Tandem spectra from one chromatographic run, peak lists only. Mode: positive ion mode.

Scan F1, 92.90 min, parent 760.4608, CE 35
353.313: 0.02, 375.095: 0.21, 489.294: 0.10, 595.639: 0.04, 648.133: 0.03, 713.977: 0.03, 725.364: 0.03, 742.221: 0.10, 743.273: 1.00

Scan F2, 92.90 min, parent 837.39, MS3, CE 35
246.934: 0.25, 291.518: 0.32, 325.269: 0.32, 469.261: 0.65, 711.138: 1.00

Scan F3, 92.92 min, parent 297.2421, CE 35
139.109: 0.05, 193.008: 0.02, 196.913: 0.02, 211.129: 0.04, 239.022: 0.10, 254.936: 0.02, 279.236: 1.00

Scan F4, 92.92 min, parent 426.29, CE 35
195.166: 1.00, 304.116: 0.32, 316.243: 0.49, 319.227: 0.48, 336.022: 0.75, 349.377: 0.31, 363.328: 0.31, 376.211: 0.41, 395.328: 0.54, 408.328: 0.87

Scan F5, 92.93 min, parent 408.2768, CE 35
128.962: 0.14, 153.090: 0.40, 233.012: 0.11, 308.294: 0.20, 317.686: 0.14, 343.403: 0.21, 359.021: 0.11, 372.988: 0.31, 390.110: 1.00, 390.924: 0.73

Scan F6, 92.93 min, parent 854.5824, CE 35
292.305: 0.11, 293.225: 0.08, 336.199: 0.07, 424.284: 0.11, 573.343: 0.28, 742.657: 0.13, 750.541: 0.16, 837.848: 0.62, 838.518: 1.00, 839.351: 0.37

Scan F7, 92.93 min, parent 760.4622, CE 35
218.803: 0.03, 373.397: 0.04, 382.404: 0.16, 427.126: 0.05, 552.289: 0.04, 595.305: 0.05, 611.425: 0.03, 639.294: 0.20, 698.943: 0.17, 743.392: 1.00

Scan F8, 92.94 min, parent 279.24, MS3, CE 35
94.945: 0.14, 108.998: 0.22, 150.942: 0.38, 168.982: 0.21, 195.166: 0.15, 203.227: 0.19, 221.149: 0.55, 237.294: 0.48, 243.228: 0.67, 261.228: 1.00

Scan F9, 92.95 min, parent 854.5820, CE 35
291.161: 0.06, 333.250: 0.04, 397.254: 0.09, 468.149: 0.07, 485.093: 0.08, 513.010: 0.04, 794.339: 0.08, 822.439: 0.07, 837.387: 1.00, 838.370: 0.72

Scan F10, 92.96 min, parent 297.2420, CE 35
139.012: 0.02, 197.085: 0.03, 239.185: 0.08, 243.120: 0.03, 279.154: 1.00

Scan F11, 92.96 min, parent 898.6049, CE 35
299.314: 0.08, 319.701: 0.08, 335.177: 0.13, 353.310: 0.17, 423.241: 0.24, 517.156: 0.12, 573.470: 0.15, 837.721: 0.14, 881.313: 1.00, 881.964: 0.20

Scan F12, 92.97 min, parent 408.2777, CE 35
157.087: 0.17, 286.779: 0.20, 308.181: 0.16, 327.245: 0.16, 343.151: 0.17, 359.198: 0.47, 361.191: 0.15, 377.198: 0.38, 390.333: 1.00, 391.207: 0.41

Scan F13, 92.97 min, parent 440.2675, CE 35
158.944: 0.09, 237.298: 0.08, 267.307: 0.09, 339.329: 0.12, 345.056: 0.07, 353.245: 0.14, 370.328: 0.08, 421.408: 0.21, 422.142: 1.00, 423.223: 0.10

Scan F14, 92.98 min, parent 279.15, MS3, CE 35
94.955: 0.19, 97.018: 0.17, 137.061: 0.31, 168.807: 0.69, 182.902: 0.25, 203.129: 0.36, 221.189: 1.00, 237.165: 0.35, 243.206: 0.71, 261.235: 0.99

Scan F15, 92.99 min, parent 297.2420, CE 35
237.300: 0.02, 239.107: 0.05, 261.293: 0.03, 279.255: 1.00

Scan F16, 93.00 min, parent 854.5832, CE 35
246.793: 0.10, 283.323: 0.07, 380.263: 0.14, 558.501: 0.09, 600.283: 0.07, 602.284: 0.09, 619.124: 0.07, 749.583: 0.20, 837.229: 1.00, 838.469: 0.52

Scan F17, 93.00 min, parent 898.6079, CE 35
291.213: 0.22, 349.378: 0.09, 441.294: 0.03, 524.004: 0.10, 598.867: 0.05, 660.703: 0.04, 711.908: 0.04, 881.330: 1.00

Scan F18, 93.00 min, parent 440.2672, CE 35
164.892: 0.47, 177.130: 0.24, 191.219: 0.18, 356.332: 0.24, 373.160: 0.22, 387.253: 0.19, 404.786: 0.37, 406.394: 0.22, 422.132: 1.00, 423.348: 0.34

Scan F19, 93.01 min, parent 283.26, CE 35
95.132: 0.11, 114.967: 0.05, 121.086: 0.06, 135.110: 0.14, 163.190: 0.07, 165.167: 0.09, 205.242: 0.05, 224.953: 0.22, 265.221: 1.00, 266.154: 0.05

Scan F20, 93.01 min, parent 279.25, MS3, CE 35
95.056: 0.13, 108.969: 0.22, 123.080: 0.13, 165.077: 0.15, 169.027: 0.16, 203.087: 0.18, 221.165: 0.50, 237.173: 0.21, 243.310: 0.57, 261.194: 1.00

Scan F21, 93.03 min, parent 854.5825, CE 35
291.283: 0.07, 334.928: 0.04, 343.172: 0.08, 359.151: 0.08, 377.134: 0.05, 387.141: 0.05, 513.437: 0.06, 617.569: 0.05, 837.335: 1.00, 838.420: 0.80

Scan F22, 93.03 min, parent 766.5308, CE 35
279.169: 0.02, 317.233: 0.03, 359.356: 0.04, 477.784: 0.08, 623.110: 0.02, 704.369: 0.03, 749.407: 1.00

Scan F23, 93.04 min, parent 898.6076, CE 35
310.879: 0.18, 423.111: 1.00, 771.320: 0.40, 775.158: 0.40, 869.861: 0.41, 881.625: 0.88

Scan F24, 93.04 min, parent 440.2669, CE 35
180.980: 0.14, 187.055: 0.16, 196.931: 0.14, 227.261: 0.16, 277.230: 0.22, 357.095: 0.21, 366.705: 0.22, 387.103: 0.30, 391.138: 0.20, 422.092: 1.00

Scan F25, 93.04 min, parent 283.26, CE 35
95.086: 0.20, 101.080: 0.06, 115.101: 0.07, 137.064: 0.18, 138.962: 0.11, 191.169: 0.08, 224.865: 0.24, 239.290: 0.18, 247.157: 0.56, 265.293: 1.00

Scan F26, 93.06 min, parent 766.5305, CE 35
309.005: 0.06, 335.099: 0.05, 353.071: 0.05, 397.215: 0.05, 705.298: 0.08, 706.268: 0.04, 716.158: 0.05, 747.694: 0.18, 749.336: 1.00, 750.157: 0.08

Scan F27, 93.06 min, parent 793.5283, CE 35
305.192: 0.34, 335.105: 0.28, 447.413: 0.19, 467.407: 0.43, 719.517: 0.50, 725.503: 0.25, 731.667: 1.00, 748.226: 0.41, 749.556: 0.33, 763.362: 0.38

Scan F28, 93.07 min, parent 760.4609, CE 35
255.225: 0.03, 339.676: 0.03, 397.293: 0.03, 458.392: 0.04, 527.552: 0.15, 541.896: 0.08, 603.753: 0.02, 639.316: 0.09, 742.090: 0.03, 743.357: 1.00

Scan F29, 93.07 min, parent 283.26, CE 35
100.956: 0.09, 122.947: 0.09, 135.068: 0.18, 148.906: 0.11, 176.982: 0.09, 207.088: 0.10, 224.994: 0.13, 227.117: 0.08, 247.279: 0.55, 265.237: 1.00

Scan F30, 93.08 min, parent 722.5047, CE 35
353.352: 0.05, 405.080: 0.07, 523.127: 0.05, 554.730: 0.05, 555.614: 0.12, 617.232: 0.10, 661.378: 0.26, 705.288: 1.00

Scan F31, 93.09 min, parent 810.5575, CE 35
235.023: 0.05, 291.089: 0.03, 308.865: 0.05, 335.185: 0.09, 485.236: 0.05, 511.047: 0.03, 667.494: 0.04, 708.905: 0.02, 793.388: 1.00

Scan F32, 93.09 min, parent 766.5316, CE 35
254.900: 0.11, 261.713: 0.03, 264.904: 0.04, 332.989: 0.07, 623.396: 0.10, 647.219: 0.14, 672.185: 0.04, 705.391: 0.11, 749.300: 1.00, 749.935: 0.05

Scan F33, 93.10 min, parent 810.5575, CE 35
273.162: 0.08, 336.169: 0.10, 399.214: 0.10, 491.890: 0.07, 574.751: 0.10, 602.250: 0.07, 668.084: 0.09, 751.304: 0.14, 794.385: 1.00, 795.330: 0.80

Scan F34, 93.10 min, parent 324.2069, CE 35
183.947: 0.02, 212.071: 0.02, 268.199: 1.00

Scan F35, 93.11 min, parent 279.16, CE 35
109.048: 0.12, 110.952: 0.11, 133.079: 0.14, 136.968: 0.21, 148.990: 0.71, 167.125: 0.17, 203.254: 0.33, 221.170: 0.53, 237.252: 0.32, 261.177: 1.00

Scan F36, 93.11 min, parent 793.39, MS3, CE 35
265.065: 0.54, 308.949: 0.50, 335.407: 0.28, 353.454: 0.44, 387.200: 1.00, 555.474: 0.29, 573.626: 0.37, 643.009: 0.53, 705.193: 0.39, 775.304: 0.43

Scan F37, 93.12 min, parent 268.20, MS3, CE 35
183.959: 0.03, 212.140: 1.00, 252.260: 0.15

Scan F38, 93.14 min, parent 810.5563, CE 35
291.358: 0.06, 299.290: 0.02, 353.279: 0.03, 485.253: 0.03, 557.299: 0.05, 573.195: 0.03, 667.436: 0.04, 749.376: 0.04, 775.176: 0.02, 793.379: 1.00

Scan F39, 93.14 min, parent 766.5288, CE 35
280.158: 0.05, 309.076: 0.03, 336.232: 0.04, 379.430: 0.03, 398.227: 0.04, 485.133: 0.03, 555.923: 0.02, 652.589: 0.03, 749.809: 0.19, 750.480: 1.00

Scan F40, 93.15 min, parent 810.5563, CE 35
247.159: 0.08, 337.215: 0.09, 379.686: 0.10, 388.405: 0.07, 486.199: 0.07, 527.987: 0.16, 624.037: 0.07, 793.802: 0.52, 794.513: 0.81, 795.409: 1.00

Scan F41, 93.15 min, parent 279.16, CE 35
95.116: 0.06, 149.047: 0.32, 155.105: 0.10, 183.131: 0.06, 203.185: 0.06, 204.770: 1.00, 221.200: 0.37, 237.135: 0.07, 243.146: 0.08, 261.236: 0.23

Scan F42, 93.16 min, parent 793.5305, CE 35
317.124: 0.61, 343.268: 0.84, 351.220: 0.92, 425.190: 0.96, 512.281: 0.56, 513.292: 0.53, 631.457: 0.53, 659.126: 0.55, 697.486: 0.69, 749.750: 1.00

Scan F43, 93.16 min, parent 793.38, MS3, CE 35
353.157: 0.45, 617.649: 0.61, 661.295: 1.00

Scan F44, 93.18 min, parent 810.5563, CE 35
291.244: 0.05, 299.296: 0.03, 335.210: 0.08, 387.425: 0.06, 422.833: 0.03, 485.052: 0.03, 642.640: 0.03, 667.347: 0.06, 749.435: 0.08, 793.370: 1.00

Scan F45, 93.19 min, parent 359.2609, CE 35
132.847: 0.03, 227.156: 0.03, 247.236: 0.05, 251.264: 0.30, 265.328: 0.05, 315.268: 0.04, 331.363: 0.02, 341.286: 1.00

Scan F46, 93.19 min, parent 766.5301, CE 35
327.396: 0.07, 397.035: 0.09, 662.075: 0.08, 693.491: 0.07, 705.804: 0.10, 706.526: 0.17, 725.948: 0.10, 729.140: 0.17, 749.833: 0.55, 750.449: 1.00

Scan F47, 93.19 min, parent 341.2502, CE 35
105.049: 0.04, 121.030: 0.04, 149.064: 0.04, 172.890: 0.07, 183.222: 0.03, 186.898: 0.07, 247.134: 0.11, 285.342: 0.06, 321.196: 0.04, 323.396: 1.00

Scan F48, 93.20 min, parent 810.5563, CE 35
317.315: 0.14, 397.268: 0.09, 668.401: 0.09, 685.448: 0.09, 699.763: 0.07, 749.576: 0.09, 751.282: 0.39, 767.181: 0.07, 794.229: 1.00, 795.287: 0.90

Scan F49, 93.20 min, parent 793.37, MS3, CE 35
291.479: 0.09, 303.485: 0.27, 311.558: 1.00, 361.445: 0.12

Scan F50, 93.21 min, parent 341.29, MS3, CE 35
121.231: 0.56, 149.461: 0.30, 150.968: 0.45, 173.159: 0.70, 177.273: 0.34, 202.892: 0.25, 227.355: 0.30, 233.318: 0.75, 251.415: 1.00, 323.223: 0.84

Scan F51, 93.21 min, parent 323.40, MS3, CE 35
156.895: 0.08, 165.189: 0.16, 167.206: 0.10, 169.084: 0.10, 183.035: 0.17, 187.046: 0.10, 245.424: 0.11, 247.114: 0.11, 287.248: 0.12, 305.281: 1.00

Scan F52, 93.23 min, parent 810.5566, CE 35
279.167: 0.05, 291.108: 0.23, 292.882: 0.04, 335.271: 0.18, 343.288: 0.03, 441.536: 0.04, 705.125: 0.05, 706.322: 0.10, 793.750: 0.24, 794.377: 1.00

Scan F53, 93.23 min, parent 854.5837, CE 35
290.998: 0.11, 335.187: 0.06, 358.774: 0.02, 449.330: 0.02, 469.191: 0.05, 557.611: 0.03, 793.588: 0.04, 835.954: 0.07, 837.349: 1.00

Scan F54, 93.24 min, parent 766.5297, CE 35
291.157: 0.03, 292.203: 0.02, 299.258: 0.05, 353.285: 0.02, 530.040: 0.05, 624.438: 0.06, 662.433: 0.05, 706.382: 0.12, 749.369: 0.12, 750.337: 1.00

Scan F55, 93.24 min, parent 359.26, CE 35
251.281: 0.28, 265.272: 0.13, 315.149: 0.04, 341.366: 1.00

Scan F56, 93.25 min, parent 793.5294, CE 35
279.116: 0.23, 397.444: 0.40, 431.257: 0.56, 447.337: 0.74, 513.080: 0.29, 667.411: 0.25, 673.589: 1.00, 705.320: 0.19, 744.658: 0.44, 776.740: 0.20

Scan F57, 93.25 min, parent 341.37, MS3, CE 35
120.908: 0.20, 135.159: 0.22, 145.113: 0.18, 159.084: 0.40, 173.014: 0.32, 186.903: 0.18, 189.090: 0.18, 233.199: 1.00, 251.328: 0.99, 323.232: 0.33

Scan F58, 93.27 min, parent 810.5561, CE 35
289.263: 0.04, 291.303: 0.11, 292.261: 0.04, 309.120: 0.04, 378.953: 0.04, 706.698: 0.04, 749.081: 0.04, 750.219: 0.04, 793.489: 1.00, 794.434: 0.95

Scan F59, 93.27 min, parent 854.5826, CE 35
299.134: 0.06, 335.089: 0.14, 352.688: 0.15, 387.445: 0.10, 705.402: 0.13, 749.209: 0.06, 837.384: 1.00

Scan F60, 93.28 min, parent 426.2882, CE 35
281.170: 0.35, 332.337: 0.21, 339.144: 0.21, 357.267: 0.16, 362.448: 0.18, 390.812: 0.31, 395.176: 0.48, 406.397: 0.19, 408.068: 1.00, 409.228: 0.29

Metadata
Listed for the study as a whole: food metagenome, blank sample
Mass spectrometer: LTQ-FT (Thermo Fisher Scientific)
Sample: food: Liquid milk; organism: food metagenome
Data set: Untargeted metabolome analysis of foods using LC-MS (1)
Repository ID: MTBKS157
